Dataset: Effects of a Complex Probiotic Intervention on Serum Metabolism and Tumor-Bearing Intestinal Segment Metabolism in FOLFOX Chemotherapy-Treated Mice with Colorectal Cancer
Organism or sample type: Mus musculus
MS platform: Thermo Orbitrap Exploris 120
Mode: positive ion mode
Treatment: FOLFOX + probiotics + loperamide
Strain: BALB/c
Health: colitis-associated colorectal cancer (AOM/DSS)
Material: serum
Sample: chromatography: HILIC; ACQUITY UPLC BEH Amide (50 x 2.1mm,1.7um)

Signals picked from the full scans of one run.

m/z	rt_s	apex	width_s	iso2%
361.274	152	2.1e6	3	-
113.071	152	1.5e6	17	-
220.108	152	1.5e6	5	-
191.085	152	1.2e6	3	-
244.154	152	1.1e6	3	-
563.336	152	6.6e5	3	-
585.283	152	6.5e5	3	-
302.196	152	6.1e5	4	-
681.241	152	4.7e5	3	-
665.268	152	4.6e5	3	-
122.081	152	4.6e5	11	-
165.066	152	4.5e5	23	-
203.081	152	4.0e5	5	-
256.097	152	3.6e5	3	-
163.050	152	3.1e5	33	-
430.265	152	3.0e5	3	-
237.098	152	2.8e5	4	-
102.091	152	2.3e5	33	-
72.081	152	1.9e5	34	-
268.129	152	1.8e5	5	-
136.062	152	1.7e5	30	-
193.097	152	1.6e5	6	-
283.165	152	1.5e5	3	-
229.155	152	1.2e5	4	-
351.214	152	1.2e5	4	-
188.082	152	1.1e5	32	-
176.128	152	1.1e5	6	-
360.184	152	1.1e5	3	-
367.188	152	1.1e5	3	-
166.107	152	1.0e5	5	-
206.045	152	9.0e4	3	-
198.113	152	7.5e4	4	-
202.107	152	6.9e4	27	-
217.097	153	1.9e6	4	-
599.319	153	1.7e6	4	-
238.165	153	1.7e6	3	-
74.071	153	1.6e6	3	-
86.096	153	1.4e6	3	-
127.098	153	8.2e5	14	-
582.312	153	8.0e5	2	-
